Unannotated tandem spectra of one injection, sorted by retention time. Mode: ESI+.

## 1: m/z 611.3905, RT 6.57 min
peak_mz	Abund
611.3816	1.00
316.2273	0.86
300.1709	0.42
267.0008	0.35
296.2585	0.35
355.0823	0.28
318.2393	0.22
583.3907	0.20
86.0980	0.19
286.1501	0.18

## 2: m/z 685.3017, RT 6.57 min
peak_mz	Abund
481.1598	1.00
667.4059	0.12
649.3508	0.12
195.1138	0.10
342.0107	0.08
163.0737	0.06
81.0715	0.04
80.0516	0.02

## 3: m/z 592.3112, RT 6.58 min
peak_mz	Abund
209.0851	1.00
163.0749	0.84
293.1354	0.72
199.0703	0.54
179.0681	0.44
131.0493	0.42
473.2216	0.40
191.0648	0.35
423.1861	0.30
161.0576	0.25

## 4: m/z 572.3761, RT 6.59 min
peak_mz	Abund
383.2399	1.00
383.2571	0.90
572.3776	0.37
526.3090	0.35
278.2435	0.26
526.2847	0.23
186.1864	0.21
537.3511	0.12
67.0562	0.08
109.1006	0.05

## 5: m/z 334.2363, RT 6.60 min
peak_mz	Abund
334.2313	1.00
209.0310	0.55
207.0325	0.39
250.9789	0.28
192.9910	0.23
208.0337	0.23
225.0612	0.20
223.0643	0.20
225.0764	0.17
283.0443	0.10

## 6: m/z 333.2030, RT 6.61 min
peak_mz	Abund
208.0332	1.00
223.0645	0.62
333.1996	0.57
224.0653	0.45
282.0535	0.42
207.0336	0.37
207.0447	0.26
192.0033	0.23
249.9885	0.12
282.0353	0.09

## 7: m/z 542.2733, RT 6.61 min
peak_mz	Abund
321.1111	1.00
289.0898	0.58
423.1831	0.24
423.1618	0.09
391.1689	0.09
157.1052	0.07
246.0724	0.02
165.0558	0.02
67.0544	0.01

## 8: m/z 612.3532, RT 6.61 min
peak_mz	Abund
571.2794	1.00
571.3128	0.78
318.2382	0.54
317.2335	0.33
525.2808	0.32
163.0774	0.32
343.1454	0.30
193.0953	0.22
589.3104	0.21
263.2349	0.20

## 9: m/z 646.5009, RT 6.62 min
peak_mz	Abund
290.2654	1.00
336.2619	0.27
195.0725	0.10
412.1664	0.10
350.2487	0.09
336.2423	0.09
349.2383	0.05
316.2315	0.04
302.2927	0.04

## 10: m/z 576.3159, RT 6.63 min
peak_mz	Abund
323.1280	1.00
425.1928	0.52
291.0985	0.13
280.2596	0.08
319.2202	0.08
308.1010	0.05
505.3559	0.03
280.2797	0.03
271.2144	0.03
260.0798	0.03

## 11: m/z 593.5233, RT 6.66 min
peak_mz	Abund
280.2631	1.00
296.2568	0.77
209.0819	0.29
424.1759	0.29
279.2352	0.27
261.2198	0.25
263.2357	0.23
298.2776	0.22
282.2809	0.20
245.2269	0.17

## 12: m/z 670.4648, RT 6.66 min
peak_mz	Abund
280.2643	1.00
263.2349	0.30
298.2654	0.29
245.2213	0.13
151.1513	0.06
320.2568	0.06
161.1263	0.04
184.1682	0.02

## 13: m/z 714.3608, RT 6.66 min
peak_mz	Abund
714.3654	1.00
163.0797	0.57
193.0783	0.24
107.0498	0.23
145.0650	0.21
679.3181	0.13
161.0595	0.13
195.0962	0.10
395.1606	0.10
385.1978	0.10

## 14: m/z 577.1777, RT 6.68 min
peak_mz	Abund
577.1735	1.00
534.1591	0.91
549.1906	0.60
549.1655	0.30
518.1769	0.23
546.1423	0.10
546.1726	0.09
545.1531	0.09
517.1413	0.08
517.1686	0.06

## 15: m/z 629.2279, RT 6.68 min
peak_mz	Abund
332.2210	1.00
334.2457	0.95
280.2713	0.57
163.0779	0.56
629.2286	0.55
334.2249	0.53
131.0498	0.49
303.0884	0.45
161.0630	0.44
361.2329	0.42

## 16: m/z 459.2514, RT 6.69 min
peak_mz	Abund
459.2513	1.00
213.1274	0.36
441.2866	0.24
105.0703	0.12
291.1619	0.12
201.1316	0.10
441.3133	0.10
163.1477	0.06
213.0742	0.03
167.0743	0.03

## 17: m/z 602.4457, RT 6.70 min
peak_mz	Abund
89.0608	1.00
334.2279	0.97
585.4301	0.67
334.2390	0.67
585.4033	0.67
307.1550	0.65
133.0877	0.64
215.1984	0.47
291.1896	0.32
309.1829	0.24

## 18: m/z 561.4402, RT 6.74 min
peak_mz	Abund
291.1927	1.00
293.2104	0.30
292.1976	0.17
543.3895	0.14
543.3644	0.04
293.1768	0.03
318.2315	0.02
292.2264	0.01
291.1038	0.01

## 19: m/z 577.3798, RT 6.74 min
peak_mz	Abund
307.1576	1.00
577.3875	0.23
559.3563	0.20
291.1980	0.12
280.2650	0.10
534.1586	0.08
291.1685	0.05
309.1822	0.04
549.1800	0.04
308.1694	0.03

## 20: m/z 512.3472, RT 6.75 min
peak_mz	Abund
217.1061	1.00
215.1311	0.77
318.2467	0.55
80.0504	0.35
280.2710	0.22
277.2078	0.22
349.1527	0.16
135.1161	0.15
217.0857	0.13
83.0888	0.12

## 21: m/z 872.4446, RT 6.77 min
peak_mz	Abund
471.2023	1.00
245.0805	0.51
369.1221	0.51
337.1073	0.25
837.5219	0.25
573.2545	0.23
602.4105	0.20
573.2800	0.20
318.2361	0.19
439.1669	0.17

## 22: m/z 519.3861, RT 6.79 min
peak_mz	Abund
224.1702	1.00
223.1703	0.70
296.2504	0.49
387.3215	0.25
320.2586	0.18
405.3346	0.10
83.0891	0.09
297.2570	0.09
280.2316	0.08
79.0563	0.06

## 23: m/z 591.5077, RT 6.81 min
peak_mz	Abund
296.2596	1.00
279.2326	0.48
294.2448	0.11
261.2245	0.06
95.0863	0.05
277.2163	0.04
321.2551	0.03
280.2754	0.03
165.1303	0.03
320.2509	0.02

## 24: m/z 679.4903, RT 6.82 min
peak_mz	Abund
382.2268	1.00
318.2149	0.45
318.2459	0.43
364.2160	0.43
633.4786	0.36
334.2172	0.27
679.4877	0.21
381.2194	0.14
336.2115	0.13
336.2348	0.08

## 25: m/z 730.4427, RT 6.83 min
peak_mz	Abund
280.2647	1.00
695.4644	0.33
119.0851	0.28
433.1756	0.16
296.2571	0.14
677.3654	0.13
298.2607	0.11
433.3216	0.10
433.1305	0.10
677.4664	0.10

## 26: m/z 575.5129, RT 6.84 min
peak_mz	Abund
280.2605	1.00
245.2285	0.67
263.2312	0.47
278.2410	0.46
261.2170	0.42
279.2224	0.41
170.1601	0.30
279.2489	0.21
161.1298	0.20
219.1088	0.18

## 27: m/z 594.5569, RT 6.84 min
peak_mz	Abund
297.2585	1.00
296.2548	0.83
280.2321	0.53
279.2276	0.44
280.2605	0.33
261.2159	0.11
281.2650	0.09
278.2459	0.07
262.2228	0.05
244.2144	0.04

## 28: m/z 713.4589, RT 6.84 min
peak_mz	Abund
695.4526	1.00
296.2607	0.30
280.2301	0.24
678.4375	0.18
677.4445	0.18
583.3826	0.17
416.1932	0.14
696.4667	0.14
695.4232	0.14
162.1156	0.09

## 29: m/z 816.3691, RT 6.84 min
peak_mz	Abund
399.1287	1.00
309.0723	0.75
159.0799	0.68
502.3637	0.64
133.0675	0.62
163.0698	0.46
107.0483	0.44
309.0941	0.38
381.1068	0.14
145.0699	0.09

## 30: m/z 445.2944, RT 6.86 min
peak_mz	Abund
232.1012	1.00
153.0565	0.85
346.1550	0.77
369.1408	0.53
95.0854	0.51
335.1873	0.38
81.0704	0.37
168.0121	0.36
284.1053	0.35
197.1277	0.29

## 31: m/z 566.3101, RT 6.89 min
peak_mz	Abund
566.3059	1.00
280.2640	0.92
163.0750	0.41
107.0489	0.40
318.2444	0.31
189.0859	0.30
145.0685	0.27
245.2256	0.24
237.1463	0.23
177.0948	0.20

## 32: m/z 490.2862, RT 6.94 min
peak_mz	Abund
195.0362	1.00
116.9688	0.41
134.9819	0.15
71.0535	0.07
107.0867	0.04
105.0733	0.04
177.0956	0.03

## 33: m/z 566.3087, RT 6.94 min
peak_mz	Abund
566.3049	1.00
107.0494	0.77
531.2693	0.65
147.0820	0.57
133.0658	0.38
163.0782	0.36
159.0822	0.35
325.1490	0.34
237.1495	0.29
121.0658	0.28

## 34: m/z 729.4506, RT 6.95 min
peak_mz	Abund
688.3879	1.00
729.4467	0.32
687.3900	0.11
571.3486	0.09
684.3975	0.06
451.2818	0.05
295.2354	0.04
616.3979	0.04
475.3017	0.04
711.4321	0.03

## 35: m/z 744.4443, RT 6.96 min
peak_mz	Abund
415.3218	1.00
80.0511	0.42
280.2662	0.31
665.3793	0.24
407.3306	0.14
397.3074	0.14
259.1685	0.11
435.3407	0.10
177.0523	0.09
279.2423	0.08

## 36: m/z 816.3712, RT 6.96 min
peak_mz	Abund
816.3653	1.00
799.5128	0.17
133.0607	0.08
519.3187	0.07
163.0704	0.07
383.2295	0.06
299.2006	0.05
145.0664	0.04
213.0931	0.03
69.0352	0.01

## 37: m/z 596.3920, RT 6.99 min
peak_mz	Abund
318.2417	1.00
280.2642	0.19
281.2675	0.18
264.2448	0.05
245.2265	0.03
263.2318	0.03
279.2313	0.03
296.2636	0.03
246.2277	0.02
301.1650	0.02

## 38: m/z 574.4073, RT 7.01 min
peak_mz	Abund
296.2592	1.00
149.0234	0.77
279.1587	0.61
205.0879	0.49
279.2334	0.30
261.2290	0.15
318.2403	0.14
279.2220	0.13
539.3679	0.10
135.1103	0.09

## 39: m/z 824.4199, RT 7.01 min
peak_mz	Abund
285.1120	1.00
585.2517	0.63
687.3195	0.58
425.1989	0.43
253.0831	0.41
483.1766	0.41
280.2646	0.40
323.1288	0.40
824.4182	0.37
291.1039	0.27

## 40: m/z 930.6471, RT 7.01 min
peak_mz	Abund
296.2598	1.00
279.2304	0.33
635.4111	0.11
453.3554	0.07
409.3153	0.07
280.2484	0.06
205.0820	0.05
635.3898	0.04
435.3344	0.04
253.0865	0.03

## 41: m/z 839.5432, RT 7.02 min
peak_mz	Abund
296.2578	1.00
279.2287	0.18
323.1369	0.08
291.1036	0.06
425.1973	0.05
545.3214	0.05
243.2124	0.04
494.2844	0.04
324.1369	0.03
114.0995	0.02

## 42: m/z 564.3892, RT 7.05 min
peak_mz	Abund
269.2097	1.00
149.0236	0.55
251.1965	0.41
251.2149	0.23
279.1618	0.16
493.3509	0.11
171.1186	0.10
205.0820	0.07
175.0870	0.06
111.0797	0.05

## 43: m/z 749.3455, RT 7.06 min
peak_mz	Abund
155.0704	1.00
327.1414	0.43
69.0357	0.35
241.1069	0.30
499.2207	0.21
345.1486	0.17
431.1884	0.15
740.8332	0.12
585.2558	0.10
259.1171	0.10

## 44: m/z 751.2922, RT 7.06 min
peak_mz	Abund
69.0360	1.00
155.0706	0.79
749.3460	0.44
364.1210	0.30
469.1501	0.28
450.6617	0.27
297.0663	0.22
455.3530	0.20
241.1113	0.20
315.0822	0.17

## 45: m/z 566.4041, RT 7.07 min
peak_mz	Abund
271.2256	1.00
253.2161	0.99
205.0842	0.85
280.2650	0.70
296.2587	0.55
279.1601	0.43
133.0636	0.40
263.2431	0.31
278.2501	0.24
149.0213	0.14

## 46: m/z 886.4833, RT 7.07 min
peak_mz	Abund
886.4895	1.00
471.2019	0.13
448.2591	0.11
394.2068	0.08
742.4019	0.07
858.4937	0.07
787.4052	0.07
493.2863	0.07
640.3464	0.06
349.1948	0.06

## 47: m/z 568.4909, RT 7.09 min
peak_mz	Abund
280.2674	1.00
263.2405	0.19
245.2262	0.14
273.1671	0.12
527.3330	0.07
135.1136	0.06
149.1301	0.05
149.0255	0.05
137.1330	0.05
231.0754	0.04

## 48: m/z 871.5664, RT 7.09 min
peak_mz	Abund
296.2578	1.00
457.2228	0.42
193.0867	0.38
576.3142	0.34
425.1969	0.22
323.1249	0.20
279.2311	0.17
161.0603	0.15
291.0984	0.11
278.2445	0.10

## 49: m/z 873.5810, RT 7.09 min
peak_mz	Abund
576.3118	1.00
457.2196	0.93
193.0850	0.75
425.1960	0.56
323.1286	0.46
161.0590	0.28
291.1032	0.24
295.1502	0.18
280.2643	0.18
179.0702	0.15

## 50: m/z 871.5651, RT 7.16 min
peak_mz	Abund
296.2592	1.00
279.2316	0.16
193.0851	0.15
323.1249	0.08
457.2283	0.08
576.2928	0.08
281.2922	0.07
161.0595	0.06
425.1969	0.05
278.2487	0.05

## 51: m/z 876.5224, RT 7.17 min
peak_mz	Abund
581.2683	1.00
318.2398	0.91
193.0851	0.18
580.2725	0.05
296.2675	0.03
876.5176	0.03
823.5712	0.03
296.2557	0.03
457.2222	0.02
161.0594	0.02

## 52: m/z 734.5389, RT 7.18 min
peak_mz	Abund
383.2424	1.00
505.3472	0.17
523.3540	0.13
523.3821	0.13
229.1472	0.09
717.3320	0.06
155.1068	0.05
505.3757	0.05
351.2527	0.04
505.3256	0.03

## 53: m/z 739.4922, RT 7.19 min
peak_mz	Abund
739.4813	1.00
383.2470	0.08
444.3947	0.07
170.1160	0.05
233.1198	0.02

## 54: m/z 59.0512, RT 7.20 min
peak_mz	Abund
43.0208	1.00
53.0035	0.07
42.0133	0.06
44.0268	0.03
42.0178	0.03
41.0414	0.02

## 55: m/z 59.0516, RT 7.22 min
peak_mz	Abund
43.0210	1.00
42.0136	0.12
42.0208	0.09
59.0508	0.06
41.0450	0.04
53.0057	0.04
54.0122	0.03
44.0273	0.03
41.0386	0.01

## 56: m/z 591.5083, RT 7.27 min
peak_mz	Abund
296.2584	1.00
279.2312	0.43
261.2212	0.12
169.1204	0.09
127.1109	0.07
233.2286	0.05
135.1152	0.04
297.2638	0.04
243.2148	0.04
109.1031	0.03

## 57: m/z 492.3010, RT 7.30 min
peak_mz	Abund
133.0658	1.00
163.0748	0.90
195.0370	0.63
107.0507	0.48
145.0636	0.47
189.0941	0.40
105.0712	0.39
325.1421	0.38
177.0917	0.24
116.9667	0.22

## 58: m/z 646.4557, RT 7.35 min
peak_mz	Abund
320.2514	1.00
348.2834	0.60
349.2803	0.50
646.4509	0.41
321.2612	0.29
145.0656	0.26
349.2420	0.20
147.0773	0.19
107.0842	0.17
610.5350	0.13

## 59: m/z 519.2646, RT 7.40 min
peak_mz	Abund
519.2626	1.00
97.0646	0.12
173.1299	0.11
169.0355	0.10
147.1193	0.10
143.1023	0.10
235.1640	0.03
223.1508	0.03
194.1166	0.03

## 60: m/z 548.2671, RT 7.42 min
peak_mz	Abund
527.7521	1.00
105.0676	0.22
159.1119	0.18
253.0942	0.17
454.7156	0.15
129.0566	0.12
251.1979	0.11
227.0206	0.08
85.0266	0.07
213.1628	0.05

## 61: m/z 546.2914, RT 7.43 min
peak_mz	Abund
280.1670	1.00
279.1560	0.81
235.1700	0.61
167.0325	0.38
261.1398	0.33
177.0918	0.30
261.1538	0.29
149.0237	0.25
213.1164	0.25
177.0534	0.24

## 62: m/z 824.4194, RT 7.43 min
peak_mz	Abund
483.1802	1.00
687.3296	0.48
585.2383	0.43
585.2735	0.39
179.0712	0.38
131.0486	0.37
705.3298	0.34
163.0795	0.34
199.0717	0.25
451.1403	0.24

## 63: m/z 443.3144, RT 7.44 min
peak_mz	Abund
443.3156	1.00
167.0706	0.95
113.0264	0.25
195.1089	0.13
93.0698	0.11
105.0689	0.10
173.1385	0.09
251.1040	0.08
95.0857	0.07
145.1014	0.06

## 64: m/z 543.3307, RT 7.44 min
peak_mz	Abund
277.1427	1.00
235.1325	0.21
149.0580	0.12
163.0774	0.05
101.0598	0.04
93.0752	0.04
125.0941	0.03
217.1324	0.03
85.0652	0.02

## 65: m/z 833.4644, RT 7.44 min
peak_mz	Abund
833.4671	1.00
415.3276	0.53
273.1011	0.39
397.3000	0.32
271.2247	0.29
111.0451	0.27
397.3277	0.26
257.1088	0.13
385.2918	0.13
239.0933	0.12

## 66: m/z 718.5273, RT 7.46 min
peak_mz	Abund
718.5338	1.00
665.5922	0.68
701.5955	0.51
701.6278	0.30
384.3216	0.27
701.4866	0.23
665.6271	0.18
384.3371	0.12
393.2677	0.10
177.1142	0.08

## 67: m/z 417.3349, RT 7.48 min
peak_mz	Abund
273.2206	1.00
255.2146	0.52
147.1163	0.30
277.0728	0.19
171.1189	0.09
88.0780	0.08
133.0947	0.08
119.0855	0.07
207.0653	0.06
121.0994	0.04

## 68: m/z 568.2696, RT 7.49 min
peak_mz	Abund
80.0514	1.00
105.0702	0.42
489.2282	0.27
550.4498	0.23
119.0508	0.11
489.2501	0.05

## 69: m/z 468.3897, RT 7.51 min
peak_mz	Abund
451.3573	1.00
283.1729	0.47
89.0617	0.44
239.1523	0.26
335.1664	0.24
423.3326	0.18
173.0789	0.17
170.1177	0.17
133.0847	0.15
71.0879	0.14

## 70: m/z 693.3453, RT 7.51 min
peak_mz	Abund
177.0546	1.00
395.1811	0.21
145.0262	0.14
320.2668	0.11
693.3506	0.10
396.1929	0.05
396.1790	0.03
117.0349	0.03
319.1972	0.02

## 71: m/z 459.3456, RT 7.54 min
peak_mz	Abund
441.2957	1.00
167.0699	0.73
113.0224	0.23
423.2856	0.16
441.2723	0.12
203.1398	0.12
441.3507	0.08
149.1314	0.08
177.1662	0.06
107.0869	0.05

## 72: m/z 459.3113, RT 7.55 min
peak_mz	Abund
441.2990	1.00
167.0696	0.60
113.0235	0.20
423.2856	0.11
405.3155	0.08
203.1488	0.06
133.1023	0.04
187.1483	0.04
95.0855	0.03
181.0807	0.03

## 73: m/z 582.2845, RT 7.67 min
peak_mz	Abund
80.0513	1.00
105.0690	0.47
503.2448	0.43
119.0835	0.34
559.3346	0.22
255.2032	0.20
249.1060	0.15
223.1415	0.09
283.0139	0.08
119.0920	0.07

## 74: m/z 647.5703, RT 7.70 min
peak_mz	Abund
324.2946	1.00
307.2647	0.28
306.1775	0.11
305.1757	0.08
349.2912	0.08
381.2801	0.07
350.2254	0.07
209.1599	0.05
351.2425	0.05
135.1187	0.04

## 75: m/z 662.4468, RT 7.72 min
peak_mz	Abund
662.4378	1.00
291.2380	0.15
73.0309	0.07
107.0472	0.04
571.3458	0.04
365.2705	0.03
117.0531	0.02

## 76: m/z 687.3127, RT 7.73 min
peak_mz	Abund
451.1489	1.00
483.1740	0.76
483.2074	0.34
137.0586	0.18
322.1152	0.16
199.0696	0.16
289.0801	0.12
322.1268	0.12
386.3437	0.09
359.1328	0.09

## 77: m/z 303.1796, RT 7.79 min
peak_mz	Abund
121.0129	1.00
203.0886	0.42
118.9974	0.35
285.1681	0.27
104.9790	0.22
254.2139	0.15
137.0095	0.09
95.0811	0.07
75.0273	0.06
71.0870	0.04

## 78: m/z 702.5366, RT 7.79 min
peak_mz	Abund
666.6016	1.00
702.5389	0.33
385.3310	0.31
649.4415	0.29
402.3483	0.27
685.4791	0.19
401.3508	0.12
685.5214	0.11
384.3311	0.11
355.2891	0.11

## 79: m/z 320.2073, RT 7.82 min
peak_mz	Abund
285.1702	1.00
121.0138	0.88
203.0891	0.40
104.9797	0.16
118.9974	0.08
219.0873	0.02
137.0078	0.02
91.0528	0.01

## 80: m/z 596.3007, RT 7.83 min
peak_mz	Abund
517.2517	1.00
80.0516	0.85
119.0858	0.62
319.2165	0.46
438.2898	0.31
345.2316	0.27
561.3877	0.26
105.0720	0.15
280.2275	0.12
416.3366	0.08

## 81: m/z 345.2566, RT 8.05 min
peak_mz	Abund
156.1375	1.00
57.0724	0.68
100.0771	0.18
41.0414	0.12
215.0284	0.07
79.0571	0.04
173.0811	0.03
101.0592	0.03
95.0817	0.02

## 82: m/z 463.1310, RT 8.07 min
peak_mz	Abund
281.0527	1.00
207.0326	0.63
223.0650	0.60
355.0687	0.28
267.0011	0.20
265.0227	0.15
149.0458	0.11
248.9957	0.09
297.0850	0.08
445.3119	0.07

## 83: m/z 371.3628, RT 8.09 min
peak_mz	Abund
267.0010	1.00
73.0485	0.44
250.9693	0.30
262.2228	0.26
248.9888	0.20
133.1058	0.15
46.0675	0.14
244.2178	0.13
135.1168	0.12
93.0679	0.11

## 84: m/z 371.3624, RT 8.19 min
peak_mz	Abund
266.9995	1.00
250.9688	0.58
355.0488	0.44
73.0486	0.34
81.0701	0.21
67.0541	0.12
71.0883	0.10
59.0524	0.09
101.0609	0.09
326.3077	0.05

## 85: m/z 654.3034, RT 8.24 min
peak_mz	Abund
654.3017	1.00
163.0752	0.22
351.2469	0.22
133.0647	0.19
275.0989	0.09
325.1398	0.07
619.4413	0.06
147.0836	0.06
145.0599	0.05
207.1017	0.04

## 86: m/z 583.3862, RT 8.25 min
peak_mz	Abund
219.1721	1.00
303.2489	0.25
548.3818	0.18
583.3842	0.16
302.2420	0.14
280.2580	0.09
304.2640	0.09
304.2545	0.08
245.2288	0.07
254.2356	0.06

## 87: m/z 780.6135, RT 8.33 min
peak_mz	Abund
280.2630	1.00
423.3235	0.56
263.2374	0.55
483.3494	0.54
441.3351	0.38
501.3496	0.37
245.2271	0.26
465.3326	0.26
267.1220	0.20
189.1654	0.16

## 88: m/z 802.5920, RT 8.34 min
peak_mz	Abund
523.3367	1.00
302.2479	0.80
679.4442	0.10
802.6033	0.09
679.4017	0.09
785.5616	0.05
785.4965	0.04
679.4268	0.03

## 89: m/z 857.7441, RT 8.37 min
peak_mz	Abund
299.2333	1.00
438.8660	0.96
439.3631	0.58
578.4811	0.29
578.5074	0.29
299.7381	0.27
578.9808	0.22
395.2029	0.12
718.1076	0.04

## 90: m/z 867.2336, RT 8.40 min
peak_mz	Abund
302.2462	1.00
337.1891	0.97
448.8485	0.54
338.1923	0.52
448.3547	0.35
447.8549	0.34
587.4921	0.26
588.4898	0.19
587.9899	0.17
339.1949	0.16

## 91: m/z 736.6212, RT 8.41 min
peak_mz	Abund
280.2688	1.00
263.2337	0.45
245.2245	0.42
439.3659	0.31
249.1850	0.29
411.3618	0.25
457.3921	0.13
191.1797	0.13
421.3247	0.13
606.4426	0.12

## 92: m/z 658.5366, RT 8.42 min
peak_mz	Abund
379.1884	1.00
263.2400	0.91
245.2262	0.88
333.1858	0.86
280.2581	0.59
640.5640	0.48
634.5191	0.47
280.2775	0.39
95.0877	0.27
379.2068	0.27

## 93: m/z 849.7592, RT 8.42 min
peak_mz	Abund
570.5043	1.00
570.9985	0.69
430.8756	0.69
291.2486	0.47
431.3745	0.27
439.8811	0.08
571.5052	0.07
300.2695	0.07
291.7445	0.06
291.7591	0.06

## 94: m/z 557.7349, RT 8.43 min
peak_mz	Abund
256.2656	1.00
278.2482	0.61
149.0244	0.24
279.1567	0.20
261.2278	0.19
280.2608	0.12
243.2086	0.11
263.2469	0.09
163.1481	0.09
165.1278	0.08

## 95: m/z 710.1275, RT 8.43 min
peak_mz	Abund
413.3351	1.00
570.4990	0.90
571.0258	0.78
693.5440	0.78
430.8776	0.75
675.4996	0.64
291.2484	0.56
431.3829	0.54
431.1674	0.44
693.4932	0.39

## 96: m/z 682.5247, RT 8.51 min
peak_mz	Abund
646.6118	1.00
629.4813	0.86
664.6329	0.85
646.6477	0.84
647.4919	0.65
365.3714	0.63
382.3921	0.62
351.2544	0.43
381.3872	0.35
295.2383	0.31

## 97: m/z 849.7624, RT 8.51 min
peak_mz	Abund
570.4895	1.00
291.2497	0.51
570.9932	0.37
302.2491	0.33
430.8733	0.25
814.6207	0.25
303.2353	0.23
569.4009	0.16
570.5322	0.11
302.2333	0.06

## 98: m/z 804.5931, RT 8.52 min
peak_mz	Abund
769.5501	1.00
787.5537	0.76
769.5244	0.62
507.3581	0.61
787.4909	0.51
89.0598	0.44
751.5104	0.37
313.2725	0.36
787.5939	0.25
135.1136	0.21

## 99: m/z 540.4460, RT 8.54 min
peak_mz	Abund
327.2013	1.00
540.4412	0.61
89.0605	0.46
133.0852	0.44
177.1102	0.24
505.4005	0.14
283.1735	0.08
45.0373	0.08
523.4166	0.06
487.3589	0.04

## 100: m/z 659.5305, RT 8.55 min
peak_mz	Abund
380.2815	1.00
193.1430	0.97
222.1461	0.79
334.1830	0.76
659.5336	0.39
380.1858	0.29
641.4363	0.27
238.1401	0.24
334.2758	0.23
624.5164	0.23

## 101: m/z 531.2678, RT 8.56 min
peak_mz	Abund
119.0856	1.00
133.0633	0.23
263.1275	0.19
397.1858	0.09
261.1155	0.07
91.0529	0.06
107.0869	0.06
411.1856	0.06
513.4399	0.06
496.3846	0.06

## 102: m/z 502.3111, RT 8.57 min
peak_mz	Abund
313.2750	1.00
485.3429	0.08
231.1273	0.06
81.0706	0.06
213.1079	0.05
311.2674	0.05
95.0867	0.05
467.3285	0.04
213.1253	0.04
201.1691	0.04

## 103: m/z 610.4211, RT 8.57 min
peak_mz	Abund
355.0693	1.00
280.2645	0.45
281.0459	0.36
377.3112	0.21
268.2643	0.17
151.1073	0.13
575.4202	0.13
575.4397	0.13
267.0079	0.11
400.9922	0.11

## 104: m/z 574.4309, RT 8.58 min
peak_mz	Abund
574.4272	1.00
313.2765	0.30
331.2868	0.19
242.2493	0.11
556.4480	0.07
239.2367	0.06
203.0928	0.05
121.0135	0.04
539.2714	0.03
314.2765	0.02

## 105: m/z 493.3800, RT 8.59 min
peak_mz	Abund
163.0753	1.00
133.0649	0.71
270.1250	0.70
145.0675	0.54
105.0676	0.28
164.0767	0.27
189.0893	0.26
146.0655	0.26
95.0891	0.21
91.0561	0.20

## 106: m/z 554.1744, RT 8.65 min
peak_mz	Abund
355.0697	1.00
371.1025	0.59
281.0529	0.45
266.9999	0.45
223.0637	0.36
207.0331	0.17
73.0484	0.13
297.0839	0.06
341.0190	0.06
251.2033	0.05

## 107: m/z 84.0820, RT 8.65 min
peak_mz	Abund
42.0374	1.00
41.0419	0.35
43.0571	0.17
57.9375	0.05

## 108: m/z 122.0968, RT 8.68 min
peak_mz	Abund
122.0947	1.00
79.0543	0.33
77.0397	0.26
107.0720	0.22
106.0646	0.22
80.0525	0.10
120.0809	0.10
81.0695	0.05
53.0418	0.05
65.0394	0.05

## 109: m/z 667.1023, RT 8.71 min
peak_mz	Abund
411.8481	1.00
256.2632	0.95
567.4417	0.54
539.4692	0.49
412.3508	0.49
568.4485	0.42
411.3304	0.27
648.6594	0.22
567.4127	0.17
158.0121	0.16

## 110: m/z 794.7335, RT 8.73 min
peak_mz	Abund
539.4787	1.00
411.8488	0.44
539.9806	0.43
256.2645	0.43
567.4411	0.43
278.2492	0.29
538.9825	0.08
257.2697	0.08
568.4446	0.08
412.3587	0.06

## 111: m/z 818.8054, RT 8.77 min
peak_mz	Abund
282.2772	1.00
256.2632	0.33
304.2661	0.16
537.5480	0.12
265.2459	0.08
563.5364	0.07
563.5632	0.05
537.5153	0.05
247.2423	0.03
801.5392	0.03

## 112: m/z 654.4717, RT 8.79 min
peak_mz	Abund
282.2805	1.00
373.1909	0.43
133.0646	0.35
265.2552	0.30
163.0772	0.23
313.1540	0.22
181.0844	0.20
147.0804	0.18
107.0499	0.17
331.1308	0.17

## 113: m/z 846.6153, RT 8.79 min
peak_mz	Abund
565.3475	1.00
283.2812	0.29
304.2603	0.11
282.2797	0.10
284.2852	0.08
846.6078	0.03
564.5523	0.03
266.2533	0.03
563.5460	0.02
265.2491	0.02

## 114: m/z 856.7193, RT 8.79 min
peak_mz	Abund
395.3864	1.00
413.3989	0.43
575.5318	0.41
377.3793	0.26
565.3525	0.15
575.0391	0.13
434.3961	0.11
575.4362	0.10
574.5193	0.10
433.8946	0.09

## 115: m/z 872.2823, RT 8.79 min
peak_mz	Abund
450.8755	1.00
591.5085	0.78
450.3748	0.64
449.8735	0.64
309.2382	0.62
339.2058	0.51
591.0138	0.47
282.2784	0.40
309.7412	0.38
338.1969	0.33

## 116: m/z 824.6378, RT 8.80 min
peak_mz	Abund
282.2793	1.00
465.3351	0.38
543.3660	0.19
265.2535	0.15
247.2410	0.13
405.3138	0.10
135.1158	0.04
149.1305	0.04
83.0859	0.04
447.3262	0.04

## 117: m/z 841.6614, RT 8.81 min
peak_mz	Abund
465.3333	1.00
282.2805	0.98
543.3683	0.52
824.6522	0.38
560.3781	0.18
525.3678	0.18
437.3521	0.11
247.2438	0.09
405.3154	0.08
525.3455	0.07

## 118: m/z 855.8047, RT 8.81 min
peak_mz	Abund
574.5330	1.00
575.0320	0.57
433.8959	0.52
293.2649	0.15
434.3961	0.15
565.3488	0.14
442.9058	0.10
293.7625	0.05
565.3794	0.04
575.5367	0.04

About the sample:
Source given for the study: unidentified soil organisms
Acquired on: TripleTOF 5600
Sample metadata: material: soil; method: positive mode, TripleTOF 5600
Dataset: Nitrogen deposition soil samples
Keywords: untargeted soil metabolomics
